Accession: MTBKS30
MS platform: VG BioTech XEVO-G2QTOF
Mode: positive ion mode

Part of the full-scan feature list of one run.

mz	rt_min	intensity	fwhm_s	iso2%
217.069	3.78	1.9e2	4	-
128.953	3.78	2.0e2	5	-
158.003	3.78	1.8e2	8	-
417.170	3.78	1.3e2	4	-
149.932	3.79	1.1e2	7	-
182.983	3.82	1.6e2	3	-
377.134	3.82	1.6e2	4	-
963.292	3.82	1.5e2	4	-
202.950	3.82	1.5e2	5	-
163.040	3.83	2.7e2	5	-
359.168	3.83	1.8e2	4	-
128.950	3.83	3.6e2	7	-
141.957	3.83	1.8e2	9	-
199.987	3.83	1.3e2	7	-
963.248	3.83	1.1e2	3	-
567.181	3.84	3.4e2	2	-
102.032	3.84	1.2e2	5	-
284.129	3.84	1.2e2	2	-
167.106	3.84	1.6e2	2	-
190.958	3.84	1.1e2	2	-
567.191	3.85	2.5e2	2	-
153.127	3.85	1.4e2	2	-
155.107	3.85	1.3e2	1	-
183.098	3.85	1.3e2	1	-
205.119	3.85	1.2e2	2	-
933.268	3.85	3.2e2	2	-
154.160	3.85	1.5e2	2	-
403.114	3.85	1.4e2	1	-
308.091	3.85	1.4e2	2	-
223.989	3.85	1.1e2	3	-
233.120	3.86	1.5e2	3	-
163.108	3.86	1.3e2	1	-
123.081	3.86	1.7e2	5	-
486.236	3.86	1.6e2	5	-
181.121	3.86	1.4e2	3	-
648.217	3.86	2.5e2	2	-
429.163	3.86	1.1e2	3	-
251.126	3.87	2.3e2	2	-
225.145	3.87	2.1e2	2	-
171.993	3.87	2.1e2	8	-
175.075	3.87	1.1e2	3	-
184.984	3.88	1.3e2	4	-
199.990	3.88	1.1e2	3	-
207.142	3.89	2.2e2	3	-
518.021	3.89	1.5e2	4	-
129.055	3.90	2.3e2	7	-
630.638	3.90	2.0e2	2	-
443.218	3.90	1.7e2	4	-
665.083	3.91	3.0e2	4	-
630.126	3.91	2.0e2	5	-
373.140	3.91	1.5e2	4	-
147.069	3.91	1.2e2	6	-
1274.201	3.92	2.0e2	4	-
519.020	3.92	1.9e2	6	-
633.143	3.92	1.4e2	3	-
664.070	3.93	3.4e2	3	-
325.059	3.93	2.9e2	6	-
363.138	3.93	2.6e2	6	-
163.133	3.94	1.8e2	4	-
183.100	3.94	1.6e2	5	-
184.987	3.97	1.7e2	4	-
112.017	3.98	2.0e2	4	-
154.989	3.98	2.2e2	2	-
167.109	3.98	1.3e2	4	-
139.985	3.98	1.2e2	2	-
252.087	4.00	2.8e2	3	-
251.171	4.00	2.7e2	3	-
139.110	4.00	1.2e2	7	-
128.951	4.00	3.3e2	6	-
163.037	4.00	2.0e2	7	-
89.507	4.00	1.1e2	1	-
169.084	4.00	3.8e2	2	-
110.521	4.00	1.4e2	3	-
153.128	4.01	1.5e2	1	-
209.153	4.01	1.2e2	2	-
771.208	4.02	1.5e2	3	-
323.123	4.02	1.5e2	1	-
130.050	4.02	1.3e2	2	-
225.145	4.02	2.1e2	1	-
155.104	4.02	1.9e2	2	-
569.244	4.02	1.4e2	3	-
223.134	4.02	1.3e2	2	-
167.104	4.02	1.5e2	4	-
171.101	4.03	1.2e2	1	-
202.949	4.03	1.5e2	4	-
186.956	4.03	3.0e2	3	-
358.223	4.03	2.4e2	3	-
116.068	4.03	1.7e2	2	-
158.002	4.04	2.4e2	4	-
224.165	4.04	1.7e2	5	-
149.930	4.04	1.4e2	2	-
199.987	4.04	1.3e2	1	-
154.989	4.04	2.1e2	2	-
207.135	4.04	1.5e2	7	-
90.505	4.04	1.4e2	1	-
102.032	4.04	1.2e2	5	-
219.100	4.05	1.3e2	2	-
347.149	4.05	1.2e2	1	-
169.977	4.05	3.5e2	13	-
129.126	4.05	1.9e2	1	-
181.120	4.05	1.3e2	2	-
293.102	4.05	1.8e2	2	-
163.041	4.05	1.8e2	3	-
141.087	4.05	1.1e2	2	-
89.507	4.05	1.1e2	3	-
154.995	4.06	1.5e2	1	-
153.128	4.06	1.4e2	2	-
182.987	4.06	2.1e2	2	-
466.092	4.06	1.6e2	3	-
148.058	4.08	1.2e2	2	-
427.176	4.08	1.2e2	4	-
451.121	4.10	2.6e2	5	-
634.133	4.10	1.5e2	11	-
128.952	4.15	2.2e2	6	-
133.102	4.15	1.1e2	4	-
411.156	4.16	1.3e2	3	-
147.930	4.16	1.4e2	6	-
309.121	4.19	2.1e2	4	-
337.577	4.19	1.7e2	5	-
129.055	4.19	1.5e2	4	-
1189.317	4.20	3.3e2	3	-
1242.234	4.20	2.5e2	3	-
649.091	4.20	2.5e2	4	-
502.027	4.20	1.9e2	4	-
648.086	4.21	1.9e2	4	-
614.148	4.21	1.8e2	6	-
224.168	4.21	1.6e2	10	-
177.054	4.22	2.9e2	5	-
85.028	4.22	1.2e2	2	-
141.960	4.23	1.9e2	5	-
182.980	4.23	1.2e2	5	-
625.180	4.24	3.3e2	5	-
608.288	4.24	1.5e2	5	-
169.983	4.24	1.5e2	4	-
343.120	4.24	1.2e2	3	-
149.931	4.24	1.1e2	5	-
202.952	4.27	1.5e2	7	-
89.505	4.27	1.1e2	5	-
209.150	4.27	2.3e2	3	-
199.988	4.27	1.7e2	4	-
141.088	4.27	1.5e2	4	-
355.119	4.28	2.0e2	4	-
109.099	4.28	1.5e2	2	-
197.117	4.28	3.3e2	5	-
695.298	4.28	2.2e2	2	-
592.304	4.28	1.6e2	4	-
592.293	4.29	3.1e2	2	-
949.250	4.29	1.4e2	3	-
184.989	4.29	1.3e2	4	-
210.157	4.29	1.2e2	3	-
237.152	4.30	1.8e2	2	-
186.983	4.30	1.2e2	2	-
169.974	4.30	2.7e2	4	-
112.019	4.30	2.6e2	1	-
592.284	4.30	2.2e2	3	-
171.991	4.30	2.2e2	4	-
355.109	4.30	2.1e2	1	-
151.111	4.30	1.3e2	3	-
858.366	4.30	1.3e2	2	-
139.074	4.30	1.9e2	6	-
373.137	4.30	1.2e2	1	-
610.302	4.31	2.3e2	2	-
857.335	4.31	1.2e2	2	-
237.147	4.31	2.3e2	3	-
163.039	4.31	1.4e2	3	-
255.159	4.31	3.2e2	1	-
341.142	4.31	1.4e2	4	-
153.008	4.31	1.2e2	1	-
169.978	4.32	3.5e2	6	-
841.345	4.32	1.1e2	1	-
89.506	4.32	1.1e2	3	-
153.130	4.32	1.5e2	1	-
184.983	4.32	1.4e2	2	-
610.311	4.32	2.7e2	2	-
109.103	4.32	1.7e2	1	-
181.122	4.32	1.4e2	3	-
308.090	4.32	1.4e2	1	-
113.964	4.32	1.2e2	2	-
596.164	4.32	1.4e2	2	-
147.931	4.33	1.5e2	3	-
475.218	4.33	1.4e2	1	-
224.165	4.33	1.3e2	2	-
237.155	4.33	1.2e2	1	-
197.112	4.33	1.2e2	1	-
112.017	4.33	3.0e2	2	-
191.146	4.34	3.8e2	1	-
128.950	4.34	3.5e2	2	-
163.039	4.35	1.4e2	2	-
153.129	4.35	2.5e2	2	-
416.263	4.35	1.9e2	3	-
688.277	4.35	1.6e2	2	-
199.985	4.35	1.5e2	2	-
586.244	4.35	1.8e2	3	-
236.144	4.35	1.6e2	4	-
568.230	4.35	1.3e2	3	-
187.097	4.35	1.1e2	3	-
236.136	4.36	1.7e2	2	-
469.261	4.36	1.9e2	3	-
179.106	4.36	1.5e2	3	-
137.096	4.38	3.3e2	3	-
963.286	4.38	1.8e2	3	-
151.074	4.38	1.4e2	3	-
274.149	4.38	1.3e2	3	-
487.262	4.38	1.2e2	2	-
963.271	4.38	1.7e2	4	-
585.222	4.38	1.4e2	3	-
210.160	4.39	2.6e2	4	-
181.125	4.39	1.3e2	2	-
186.956	4.39	3.1e2	3	-
159.965	4.40	1.3e2	2	-
178.087	4.40	1.2e2	1	-
186.960	4.40	2.4e2	2	-
209.159	4.40	2.4e2	1	-
224.165	4.40	2.0e2	1	-
867.284	4.40	1.2e2	1	-
595.149	4.40	1.4e2	1	-
371.204	4.41	2.5e2	0	-
169.089	4.41	2.2e2	3	-
257.188	4.41	1.4e2	2	-
163.039	4.41	1.3e2	4	-
292.159	4.41	1.3e2	1	-
199.988	4.41	2.0e2	6	-
469.151	4.41	1.6e2	5	-
405.140	4.41	1.2e2	3	-
435.151	4.41	3.1e2	3	-
435.659	4.42	2.7e2	3	-
197.117	4.42	2.2e2	5	-
838.071	4.42	1.3e2	1	-
125.098	4.42	1.2e2	3	-
211.171	4.42	1.5e2	3	-
224.165	4.42	2.0e2	4	-
181.121	4.42	1.2e2	3	-
595.160	4.43	1.9e2	3	-
448.217	4.43	1.4e2	3	-
147.930	4.43	1.2e2	5	-
357.096	4.45	2.3e2	3	-
182.988	4.45	1.7e2	4	-
90.507	4.45	1.4e2	4	-
182.984	4.45	2.0e2	5	-
186.952	4.45	1.9e2	3	-
210.158	4.45	1.6e2	3	-
549.213	4.45	1.6e2	3	-
149.927	4.45	1.1e2	1	-
426.150	4.45	3.1e2	3	-
251.128	4.45	2.9e2	2	-
851.303	4.45	2.0e2	2	-
125.095	4.46	1.2e2	3	-
409.154	4.46	2.1e2	1	-
179.105	4.46	1.2e2	3	-
154.988	4.47	1.7e2	5	-
851.288	4.47	1.6e2	2	-
149.044	4.47	2.7e2	3	-
186.956	4.48	2.8e2	1	-
175.150	4.48	2.4e2	2	-
184.985	4.48	2.0e2	5	-
128.947	4.48	2.0e2	2	-
181.118	4.48	1.6e2	1	-
608.295	4.48	1.3e2	1	-
148.057	4.48	1.2e2	2	-
202.954	4.48	1.1e2	2	-
171.147	4.48	1.8e2	1	-
137.099	4.48	1.7e2	5	-
207.141	4.48	1.1e2	2	-
141.086	4.49	1.6e2	2	-
371.212	4.49	1.5e2	1	-
169.975	4.49	3.6e2	3	-
137.095	4.49	2.6e2	2	-
648.212	4.49	2.2e2	1	-
211.131	4.49	2.1e2	3	-
469.144	4.50	3.6e2	5	-
154.990	4.50	1.6e2	2	-
215.107	4.50	1.4e2	5	-
371.201	4.50	1.2e2	2	-
578.300	4.50	2.1e2	4	-
567.229	4.50	1.8e2	1	-
411.167	4.51	3.8e2	1	-
186.954	4.51	2.4e2	2	-
90.505	4.51	2.0e2	2	-
389.151	4.51	1.3e2	5	-
269.133	4.51	1.1e2	3	-
163.115	4.51	1.1e2	3	-
251.128	4.51	3.0e2	2	-
269.142	4.52	1.4e2	3	-
109.100	4.53	2.2e2	3	-
169.084	4.53	1.3e2	3	-
374.238	4.53	1.2e2	3	-
405.130	4.54	3.1e2	4	-
418.281	4.54	2.0e2	3	-
594.322	4.54	1.4e2	4	-
395.202	4.54	1.2e2	2	-
218.614	4.54	1.2e2	2	-
287.054	4.54	1.3e2	2	-
163.109	4.55	1.5e2	3	-
149.133	4.55	1.2e2	2	-
625.295	4.55	2.2e2	5	-
207.065	4.55	1.9e2	2	-
575.284	4.55	1.2e2	2	-
205.124	4.56	1.4e2	4	-
169.977	4.56	3.3e2	8	-
153.127	4.56	2.4e2	5	-
574.279	4.57	2.8e2	2	-
154.988	4.57	2.7e2	6	-
209.155	4.57	1.2e2	6	-
171.139	4.57	1.8e2	2	-
224.163	4.57	1.6e2	4	-
155.106	4.57	1.5e2	1	-
163.133	4.57	1.4e2	2	-
143.109	4.57	1.1e2	2	-
569.229	4.57	1.1e2	1	-
191.142	4.57	3.0e2	6	-
163.039	4.57	1.2e2	3	-
592.307	4.58	2.4e2	1	-
549.209	4.58	2.0e2	4	-
167.070	4.58	1.4e2	2	-
159.062	4.58	3.8e2	4	-
158.000	4.59	2.0e2	3	-
404.191	4.62	2.8e2	3	-
389.163	4.62	2.2e2	3	-
125.059	4.62	1.1e2	3	-
422.210	4.63	1.6e2	4	-
184.986	4.63	2.0e2	7	-
505.202	4.64	3.2e2	3	-
423.103	4.64	2.6e2	2	-
193.161	4.64	1.9e2	1	-
182.982	4.64	1.4e2	5	-
236.147	4.64	1.4e2	3	-
423.109	4.65	2.2e2	2	-
286.638	4.65	1.5e2	4	-
594.309	4.65	2.6e2	3	-
199.987	4.65	1.4e2	3	-
236.143	4.65	1.2e2	4	-
243.090	4.65	3.5e2	2	-
112.021	4.65	2.0e2	1	-
119.085	4.65	1.9e2	3	-
794.348	4.65	1.3e2	2	-
181.122	4.66	1.3e2	1	-
484.271	4.66	1.2e2	3	-
224.166	4.66	1.9e2	2	-
202.950	4.66	1.1e2	3	-
590.292	4.66	2.9e2	2	-
576.292	4.66	1.9e2	2	-
147.930	4.66	1.3e2	3	-
102.034	4.67	1.7e2	2	-
398.186	4.67	1.2e2	2	-
175.148	4.67	3.4e2	3	-
590.266	4.67	2.2e2	2	-
171.099	4.67	1.6e2	1	-
423.292	4.67	1.7e2	4	-
592.274	4.68	1.2e2	1	-
125.095	4.68	1.8e2	1	-
182.986	4.68	1.2e2	6	-
158.002	4.68	1.8e2	3	-
154.993	4.68	1.4e2	1	-
851.284	4.69	1.5e2	1	-
156.965	4.69	1.4e2	2	-
738.330	4.69	1.4e2	2	-
197.117	4.69	1.2e2	1	-
423.269	4.69	1.1e2	1	-
175.152	4.69	1.4e2	3	-
316.209	4.70	2.2e2	1	-
169.089	4.70	2.1e2	2	-
171.993	4.70	1.7e2	1	-
139.987	4.70	1.2e2	7	-
224.162	4.70	1.8e2	3	-
409.168	4.70	1.5e2	3	-
737.329	4.70	2.8e2	2	-
533.216	4.70	2.5e2	4	-
182.983	4.70	1.7e2	1	-
236.169	4.70	1.4e2	1	-
441.302	4.70	1.4e2	1	-
223.990	4.70	1.2e2	2	-
143.069	4.71	1.7e2	3	-
345.240	4.71	1.4e2	2	-
186.956	4.71	3.1e2	5	-
365.145	4.71	2.5e2	1	-
453.269	4.71	2.0e2	2	-
426.155	4.71	1.8e2	2	-
90.505	4.71	1.3e2	1	-
239.172	4.71	1.2e2	2	-
197.153	4.71	1.1e2	2	-
182.987	4.72	1.9e2	4	-
89.507	4.72	1.8e2	1	-
316.210	4.72	1.4e2	2	-
287.059	4.72	1.2e2	1	-
147.118	4.72	1.2e2	1	-
163.040	4.72	1.7e2	3	-
175.147	4.72	1.6e2	2	-
309.218	4.72	1.2e2	1	-
737.323	4.72	2.1e2	0	-
139.111	4.72	1.1e2	2	-
458.209	4.72	3.4e2	3	-
155.108	4.72	1.2e2	1	-
440.200	4.73	1.8e2	1	-
237.151	4.73	1.4e2	2	-
408.260	4.73	1.3e2	4	-
186.959	4.73	2.8e2	2	-
171.991	4.73	2.0e2	3	-
192.148	4.73	1.8e2	3	-
133.102	4.74	3.6e2	1	-
133.099	4.74	2.2e2	2	-
